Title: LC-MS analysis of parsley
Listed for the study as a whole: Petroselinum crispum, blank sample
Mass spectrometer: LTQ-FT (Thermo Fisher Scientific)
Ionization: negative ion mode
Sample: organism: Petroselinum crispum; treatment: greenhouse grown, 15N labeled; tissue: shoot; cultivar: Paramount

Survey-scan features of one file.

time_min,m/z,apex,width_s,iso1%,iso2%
5.24,269.0454,9.9e3,246,17,-
9.60,616.8984,4.4e4,47,40,-
9.60,615.9016,3.7e4,42,-,-
9.60,473.9270,1.9e4,53,-,-
9.60,689.8705,1.7e4,36,-,-
9.60,932.8047,1.2e4,41,106,-
9.68,387.9407,1.3e5,53,-,-
9.68,388.9373,1.2e5,53,32,14
9.68,632.8768,9.4e4,53,49,-
9.68,631.8791,8.4e4,53,-,-
9.68,744.8584,6.1e4,47,-,-
9.68,614.9002,4.3e4,47,-,-
9.68,588.9033,3.7e4,42,45,25
9.68,586.9053,3.2e4,42,-,-
9.68,472.9250,2.9e4,47,-,-
9.68,488.9026,2.8e4,53,44,51
9.68,718.8634,2.7e4,41,-,-
9.68,862.8176,2.6e4,36,-,-
9.68,587.9066,2.6e4,47,-,-
9.68,716.8649,2.2e4,47,-,-
9.68,976.8017,2.1e4,27,72,-
9.68,859.8360,2.1e4,37,-,-
9.68,1119.7481,2.0e4,41,-,-
9.68,803.8447,2.0e4,31,80,-
9.68,753.3506,1.9e4,22,107,-
9.68,606.8787,1.9e4,36,-,-
9.68,730.8783,1.8e4,37,75,-
9.68,983.3044,1.8e4,26,82,-
9.68,846.8222,1.7e4,47,-,-
9.68,942.7906,1.7e4,21,-,-
9.68,820.3184,1.6e4,47,113,-
9.68,918.8244,1.5e4,31,-,-
9.68,690.8651,1.4e4,36,-,-
9.68,858.8364,1.4e4,53,-,-
9.68,244.9647,1.3e4,53,-,-
9.68,695.8551,1.2e4,31,-,-
9.68,927.3115,1.1e4,54,-,-
9.68,1234.7316,1.1e4,22,-,-
9.68,748.3433,1.1e4,36,-,-
9.78,602.8828,8.7e4,53,60,70
9.78,746.8573,6.6e4,47,59,-
9.78,745.8595,5.5e4,41,-,-
9.78,520.8927,4.7e4,53,29,-
9.78,990.7945,4.4e4,31,56,55
9.78,874.8162,3.8e4,47,-,-
9.78,860.8362,3.0e4,47,69,-
9.78,474.9233,2.4e4,47,-,-
9.78,868.8185,2.4e4,41,80,-
9.78,876.3200,2.4e4,36,-,-
9.78,933.8028,2.3e4,47,114,-
9.78,688.8713,2.2e4,42,-,-
9.78,848.8200,2.1e4,47,-,-
9.78,925.3148,1.8e4,27,104,-
9.78,811.3337,1.8e4,41,112,-
9.78,505.9048,1.7e4,36,-,-
9.78,1063.7701,1.7e4,36,-,-
9.78,978.7811,1.7e4,36,-,-
9.78,802.8482,1.6e4,31,75,-
9.78,1055.7743,1.6e4,30,-,-
9.78,882.8056,1.6e4,31,-,-
9.78,847.8216,1.5e4,36,-,-
9.78,864.8037,1.5e4,42,-,-
9.78,1218.7510,1.3e4,21,85,-
9.78,920.8230,1.2e4,41,-,-
9.78,750.8053,1.2e4,36,-,-
9.78,728.8863,1.2e4,33,-,-
9.78,924.8375,1.1e4,31,-,-
9.78,746.3591,1.1e4,42,-,-
9.86,630.8777,1.1e5,53,-,-
9.86,876.8156,5.5e4,47,55,40
9.86,875.8171,4.5e4,41,-,-
9.86,704.8430,3.3e4,36,49,-
9.86,818.8261,2.8e4,41,77,-
9.86,1120.7482,2.7e4,36,77,-
9.86,989.7947,2.6e4,47,-,-
9.86,717.8642,2.2e4,47,-,-
9.86,762.3352,2.2e4,36,78,-
9.86,1135.7332,2.1e4,21,89,-
9.86,696.8543,2.0e4,41,70,-
9.86,883.8020,2.0e4,36,119,-
9.86,935.7993,1.9e4,42,-,-
9.86,755.8378,1.8e4,47,-,-
9.86,892.2910,1.7e4,19,67,-
9.86,999.2793,1.7e4,25,97,-
9.86,1105.7676,1.7e4,31,100,-
9.86,940.7998,1.7e4,36,122,-
9.86,867.8215,1.6e4,41,-,-
9.86,756.8345,1.6e4,25,-,-
9.86,988.8037,1.6e4,41,-,-
9.86,639.8668,1.5e4,41,60,-
9.86,761.3326,1.4e4,36,-,-
9.86,863.8047,1.4e4,41,-,-
9.86,1111.7670,1.2e4,42,103,-
9.86,1078.7575,1.1e4,36,-,-
9.86,666.8318,1.1e4,53,-,-
9.86,747.3583,1.1e4,36,-,-
9.86,639.3684,1.0e4,30,-,-
9.94,646.8553,1.5e5,47,56,62
9.94,618.8585,1.3e5,47,53,55
9.94,760.8350,1.0e5,47,-,-
9.94,762.8351,9.2e4,47,44,31
9.94,761.8354,8.5e4,47,-,-
9.94,158.9787,5.6e4,53,-,-
9.94,892.7928,4.8e4,36,-,-
9.94,891.7943,4.8e4,42,-,-
9.94,1005.7768,3.6e4,47,-,-
9.94,1021.7488,2.9e4,30,-,-
9.94,826.8184,2.8e4,14,84,-
9.94,732.8348,2.7e4,47,-,-
9.94,734.8404,2.6e4,47,-,-
9.94,948.7852,2.4e4,36,114,-
9.94,748.8144,2.3e4,19,-,-
9.94,712.8383,2.3e4,36,67,-
9.94,997.7807,2.1e4,36,89,76
9.94,622.8530,2.0e4,53,-,-
9.94,957.7678,1.9e4,36,-,-
9.94,877.3127,1.8e4,25,168,-
9.94,1251.7088,1.7e4,30,-,-
9.94,870.3215,1.7e4,36,-,-
9.94,1036.7323,1.6e4,25,-,-
9.94,648.3564,1.5e4,30,-,-
9.94,963.7819,1.5e4,36,-,-
9.94,574.8921,1.3e4,47,-,-
9.94,886.7948,1.3e4,47,-,-
9.94,1049.7730,1.3e4,30,-,-
9.94,1080.7552,1.3e4,36,-,-
9.94,826.3194,1.3e4,25,-,-
9.94,805.3300,1.2e4,31,-,-
9.94,706.8397,1.1e4,30,-,-
9.94,943.7940,1.0e4,25,-,-
10.02,776.8128,1.2e5,36,60,61
10.02,792.7891,9.0e4,25,-,-
10.02,434.8726,8.2e4,25,-,-
10.02,678.8098,6.6e4,31,27,22
10.02,634.8306,5.4e4,36,37,44
10.02,890.7935,5.3e4,42,-,-
10.02,174.9563,4.3e4,47,-,-
10.02,1006.7776,4.0e4,30,63,43
10.02,906.7711,3.6e4,20,77,67
10.02,564.8298,3.4e4,31,-,-
10.02,536.8693,3.2e4,47,33,-
10.02,819.8232,3.2e4,42,57,-
10.02,794.7867,3.2e4,42,-,-
10.02,808.7657,2.7e4,25,-,-
10.02,770.3243,2.5e4,42,93,-
10.02,834.8016,2.4e4,42,62,-
10.02,733.8397,2.3e4,47,-,-
10.02,406.9101,1.9e4,53,-,-
10.02,900.2871,1.8e4,30,-,-
10.02,704.3443,1.7e4,42,-,-
10.02,950.7830,1.7e4,36,-,-
10.02,879.7970,1.6e4,47,-,-
10.02,276.9535,1.6e4,47,-,-
10.02,422.8876,1.5e4,43,-,-
10.02,506.8823,1.4e4,41,-,-
10.02,771.8100,1.4e4,36,-,-
10.02,552.8480,1.4e4,48,-,-
10.02,292.9297,1.1e4,53,-,-
10.02,308.9064,1.0e4,20,-,-
10.10,750.8176,1.7e4,20,-,-
10.76,675.7065,1.0e5,19,-,-
10.76,700.7152,9.0e4,19,-,-
10.76,784.6765,8.9e4,19,-,-
10.76,616.7538,8.6e4,19,-,-
10.76,888.6082,8.5e4,19,-,-
10.76,868.6372,8.0e4,19,-,-
10.76,532.7928,7.7e4,19,-,-
10.76,972.5692,7.7e4,19,-,-
10.76,952.5983,6.4e4,19,-,-
10.76,636.7256,6.0e4,19,-,-
10.76,448.8318,5.5e4,19,-,-
10.76,786.6751,5.4e4,19,-,-
10.76,870.6357,5.3e4,19,-,-
10.76,702.7137,5.0e4,19,-,-
10.76,364.8693,4.8e4,19,-,-
10.76,552.7632,4.5e4,19,-,-
10.76,618.7534,4.0e4,19,-,-
10.76,280.9090,2.7e4,19,-,-
10.82,212.9212,1.2e5,25,-,-
10.82,720.6845,8.3e4,25,-,-
10.82,1222.4512,7.1e4,13,-,-
10.82,468.8016,2.8e4,19,-,-
11.04,302.8389,1.4e5,20,-,-
11.04,264.8830,1.2e5,16,-,-
11.04,646.6383,1.1e5,16,-,-
11.04,348.8442,9.7e4,20,-,-
11.04,562.6764,7.2e4,16,-,-
11.04,180.9216,6.7e4,20,-,-
11.08,812.5633,1.4e5,27,-,-
11.08,730.5998,1.2e5,16,-,-
11.08,814.5623,1.2e5,16,-,-
11.08,898.5230,1.0e5,16,-,-
11.08,432.8054,4.0e4,16,-,-
11.22,843.6244,9.0e4,19,-,-
11.22,675.7070,8.2e4,21,-,-
11.22,1056.5098,7.5e4,14,-,-
11.22,700.7145,7.1e4,21,-,-
11.22,784.6785,6.3e4,16,-,-
11.22,887.6003,6.2e4,21,-,-
11.22,594.8675,5.5e4,14,-,-
11.22,259.0225,4.9e4,11,-,-
11.22,364.8699,3.8e4,24,-,-
11.22,1036.5484,3.3e4,16,-,-
11.28,759.6619,1.1e5,19,-,-
11.28,972.5610,9.7e4,24,41,-
11.28,633.7295,9.5e4,24,-,-
11.28,1138.4760,9.2e4,21,39,-
11.28,636.7238,7.7e4,31,-,-
11.28,1136.4763,7.7e4,28,53,-
11.28,674.7086,7.6e4,21,-,-
11.28,616.7524,7.5e4,21,-,-
11.28,969.5660,7.1e4,19,-,-
11.28,758.6663,6.7e4,21,-,-
11.28,803.6387,6.6e4,26,-,-
11.28,1222.4473,5.6e4,26,-,-
11.28,842.6245,5.6e4,14,-,-
11.28,868.6372,5.5e4,19,-,-
11.28,552.7629,5.4e4,24,-,-
11.28,448.8306,5.2e4,19,-,-
11.28,930.5673,5.1e4,21,-,-
11.28,1055.5131,4.6e4,24,-,-
11.28,870.6354,4.5e4,21,-,-
11.28,786.6759,4.3e4,16,-,-
11.28,635.7270,3.4e4,26,-,-
11.28,928.5862,3.4e4,16,-,-
11.28,926.5808,3.3e4,16,-,-
11.28,280.9084,2.3e4,24,-,-
11.34,804.6403,1.2e5,21,-,-
11.34,1014.5252,5.5e4,14,-,-
11.34,846.6108,4.9e4,19,-,-
11.34,761.6534,4.6e4,16,-,-
11.34,1314.3733,3.2e4,32,-,-
11.34,958.5609,2.7e4,19,-,-
11.34,847.1120,1.4e4,14,-,-
11.40,1058.4959,1.5e5,15,-,-
11.40,348.8543,1.4e5,12,-,-
11.40,1060.4940,1.3e5,21,-,-
11.40,686.6971,1.1e5,12,-,-
11.40,888.6032,1.1e5,21,-,-
11.40,602.7361,1.0e5,12,-,-
11.40,1142.4592,9.1e4,23,-,-
11.40,1062.4901,7.3e4,13,-,-
11.40,1144.4528,7.3e4,32,-,-
11.40,470.7708,6.1e4,8,-,-
11.40,763.6480,5.4e4,15,-,-
11.40,805.6326,4.9e4,19,-,-
11.40,726.6450,4.8e4,16,-,-
11.40,721.6625,3.9e4,13,-,-
11.40,639.6948,3.0e4,24,-,-
11.40,668.7219,2.3e4,13,-,-
11.40,384.8401,2.0e4,29,-,-
11.43,760.1669,3.5e4,19,-,-
11.43,214.9193,3.1e4,31,-,-
11.43,1223.4353,3.0e4,19,-,-
11.47,298.8803,1.1e5,37,-,-
11.47,960.5465,1.0e5,12,-,-
11.47,468.8018,4.2e4,20,-,-
11.47,702.7109,3.3e4,21,-,-
11.51,454.7755,1.5e5,13,-,-
11.51,456.7740,1.2e5,10,-,-
11.51,958.5429,9.0e4,10,-,-
11.51,1044.5028,7.9e4,10,-,-
11.51,644.8677,4.6e4,10,-,-
11.55,286.8536,1.3e5,13,-,-
11.55,392.9842,8.7e4,13,-,-
11.55,309.0230,7.8e4,12,-,-
11.55,288.8510,5.1e4,13,-,-
11.55,476.9466,5.1e4,10,-,-
11.68,215.0329,6.8e4,11,-,-
11.77,220.9885,4.5e4,16,-,-
11.77,281.0919,4.4e4,14,-,-
11.82,331.1188,7.2e4,14,-,-
11.82,479.1827,6.5e4,11,-,-
11.82,379.0829,4.9e4,20,-,-
11.82,475.1433,4.0e4,17,-,-
11.82,563.1068,3.9e4,17,-,-
11.82,675.1882,3.9e4,11,-,-
11.89,341.1088,7.8e4,20,-,-
11.89,387.1150,4.9e4,14,-,-
11.95,269.0878,2.9e4,12,-,-
11.99,1381.2035,1.9e4,25,-,-
12.04,328.1209,3.2e4,19,-,-
12.04,439.0851,2.4e4,17,-,-
12.04,697.1943,1.1e4,25,-,-
12.09,277.0324,6.3e4,12,-,-
12.09,355.0879,5.4e4,46,-,-
12.09,217.0300,5.3e4,16,-,-
12.09,375.1141,4.0e4,22,-,-
12.09,245.0429,3.1e4,22,-,-
12.17,193.0356,2.1e4,32,-,-
12.24,405.1242,6.0e4,25,-,-
12.24,179.0561,5.6e4,29,-,-
12.24,377.1293,4.3e4,26,-,-
12.24,517.1385,2.0e4,29,-,-
12.31,279.0479,4.5e4,22,-,-
12.31,399.1270,4.4e4,19,-,-
12.41,239.0773,8.4e4,21,-,-
12.41,419.1405,8.1e4,28,28,-
12.41,441.1009,6.1e4,21,-,-
12.41,537.1670,5.5e4,25,-,-
12.48,503.1616,1.3e5,19,-,-
12.48,523.1657,6.9e4,25,-,-
12.48,379.1004,6.2e4,13,-,-
12.53,539.1411,1.1e5,16,-,-
12.53,347.1196,9.5e4,24,12,-
12.53,509.0664,8.9e4,25,-,-
12.53,699.2190,8.4e4,19,32,-
12.53,273.0597,4.6e4,16,-,-
12.53,697.2044,3.6e4,19,-,-
12.53,1255.4243,3.2e4,14,-,-
12.53,209.0667,2.8e4,21,-,-
12.53,859.2572,2.4e4,21,-,-
12.58,1013.2246,1.0e5,14,-,-
12.58,1011.2099,6.2e4,13,-,-
12.58,1415.4468,6.0e4,9,-,-
12.58,1187.3738,5.2e4,11,-,-
12.58,843.1800,4.6e4,16,-,-
12.58,1245.4016,4.5e4,11,72,-
12.58,851.1908,3.8e4,21,-,-
12.58,1053.3274,3.2e4,16,-,-
12.58,1105.3043,3.1e4,14,-,-
12.58,1055.3509,3.0e4,19,-,-
12.58,1289.3261,1.2e4,13,-,-
12.64,771.1552,9.9e4,19,30,-
12.64,713.2377,4.7e4,16,-,-
12.64,1027.3401,4.1e4,19,-,-
12.64,345.1038,4.1e4,23,-,-
12.64,813.1666,2.2e4,22,-,-
12.64,1189.3940,2.1e4,21,-,-
12.64,682.2054,2.0e4,19,-,-
12.64,565.1360,1.2e4,13,-,-
12.64,844.1719,1.1e4,10,-,-
12.64,553.1961,1.1e4,18,-,-
12.67,639.1974,1.0e5,27,24,-
12.67,881.2737,6.8e4,9,34,-
12.67,611.1206,3.4e4,21,-,-
12.67,1025.3267,2.8e4,15,39,-
12.67,609.1053,2.6e4,32,-,-
12.67,685.2262,2.2e4,12,-,-
12.67,429.0685,1.9e4,12,-,-
12.67,849.1809,1.6e4,15,-,-
12.67,593.1613,1.2e4,19,-,-
12.71,721.2363,6.3e4,15,-,-
12.71,266.9894,3.8e4,19,-,-
12.71,865.2885,2.8e4,21,-,-
12.71,653.1283,2.4e4,15,-,-
12.71,983.2113,1.8e4,25,-,-
12.71,164.9342,1.8e4,30,-,-
12.71,681.1224,1.8e4,18,-,-
12.75,479.1623,1.4e5,19,17,-
12.75,551.1823,1.3e5,29,20,-
12.75,719.2219,9.5e4,16,28,-
12.75,479.0563,3.2e4,12,-,-
12.75,691.2270,2.9e4,10,-,-
12.75,581.1097,2.1e4,14,-,-
12.75,339.0105,2.0e4,19,-,-
12.75,493.1563,2.0e4,10,-,-
12.75,823.1853,1.8e4,14,-,-
12.75,313.1146,1.7e4,18,-,-
12.75,837.2853,1.4e4,10,-,-
12.75,353.0916,1.2e4,11,-,-
12.79,339.0744,3.6e4,14,-,-
12.79,449.1520,3.2e4,14,-,-
12.83,1253.4054,9.1e4,18,48,-
12.83,811.2366,4.8e4,18,38,-
12.83,309.0635,3.1e4,11,-,-
12.83,875.2246,2.8e4,11,-,-
12.83,308.9999,2.4e4,18,-,-
12.83,611.2043,1.3e4,14,-,-
12.83,266.8831,1.2e4,14,-,-
12.83,641.2135,1.0e4,14,-,-
12.90,347.0963,7.8e4,14,-,-
12.90,519.1568,6.3e4,11,-,-
12.90,477.0402,4.2e4,9,-,-
12.90,579.0944,3.2e4,14,-,-
12.90,447.1362,2.2e4,9,-,-
12.94,579.1776,1.4e5,32,21,-
12.94,689.2110,7.8e4,14,21,-
12.94,277.0959,6.5e4,11,-,-
12.94,651.1156,5.8e4,11,-,-
12.94,267.0723,3.7e4,14,-,-
12.94,327.0933,3.1e4,11,-,-
12.94,435.1124,2.4e4,11,-,-
12.94,521.1352,2.1e4,14,-,-
12.94,864.2856,1.2e4,16,-,-
12.94,208.0552,1.1e4,16,-,-
12.94,489.1544,1.1e4,9,-,-
12.98,609.1877,1.1e5,14,22,-
12.98,1251.3844,5.7e4,10,-,-
12.98,535.1523,4.6e4,12,-,-
13.02,673.1953,3.4e4,10,-,-
13.02,745.2084,2.8e4,17,-,-
13.02,403.0869,2.2e4,19,-,-
13.02,746.9953,1.3e4,12,-,-
13.02,747.4826,1.2e4,21,-,-
13.10,404.1051,3.5e4,24,-,-
13.10,417.1261,1.4e4,16,-,-
13.14,1413.4563,3.8e4,21,-,-
13.14,385.0987,1.7e4,21,-,-
13.14,341.0743,1.3e4,14,-,-
